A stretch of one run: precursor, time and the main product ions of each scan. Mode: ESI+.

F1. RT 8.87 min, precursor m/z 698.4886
173.153   5
283.262   4
694.473   3
694.964   4
695.427   3
695.488   8
695.549   4
696.004   6
696.499   7
698.487   100

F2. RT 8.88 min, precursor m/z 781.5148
184.076   9
307.263   17
309.280   14
310.285   5
699.482   6
777.545   9
778.470   5
779.512   10
779.554   7
781.518   100

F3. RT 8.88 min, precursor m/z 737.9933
262.258   10
307.257   8
309.269   20
411.361   9
724.585   12
734.492   16
734.988   8
735.479   24
735.986   21
737.992   100

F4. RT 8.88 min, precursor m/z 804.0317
184.072   7
307.259   6
309.279   16
310.283   7
800.523   10
800.996   10
801.547   27
802.013   9
802.522   50
804.033   100

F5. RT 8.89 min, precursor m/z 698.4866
214.150   4
283.263   3
307.263   2
694.977   3
695.435   3
695.479   4
695.968   2
696.010   10
696.511   7
698.487   100

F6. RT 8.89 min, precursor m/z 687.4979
81.032   40
115.111   50
117.090   49
173.154   57
185.133   79
214.155   100
233.176   43
272.696   32
685.459   35
685.503   30

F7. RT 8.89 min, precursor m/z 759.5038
184.074   5
307.259   8
309.278   16
310.282   5
739.518   6
756.011   6
757.495   18
757.535   18
757.992   5
759.506   100

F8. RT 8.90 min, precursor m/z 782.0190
184.071   8
307.266   10
309.278   17
698.488   10
698.984   7
779.026   7
779.523   16
780.005   8
780.506   25
782.020   100

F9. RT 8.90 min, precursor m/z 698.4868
115.115   1
173.151   3
214.152   3
243.177   3
272.199   1
307.255   2
695.467   2
696.007   6
696.511   5
698.488   100

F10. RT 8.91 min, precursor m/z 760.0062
117.089   4
184.074   5
309.277   10
310.277   4
756.497   4
757.381   4
757.526   27
758.025   10
758.499   28
760.008   100

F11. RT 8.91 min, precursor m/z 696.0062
173.153   19
185.133   9
243.174   9
309.280   17
692.457   10
692.958   10
693.466   100
693.963   55
694.467   39
696.016   31

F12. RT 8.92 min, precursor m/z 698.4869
115.110   1
173.152   1
214.151   2
243.177   1
272.194   2
309.289   1
695.450   1
696.010   9
696.507   4
698.488   100
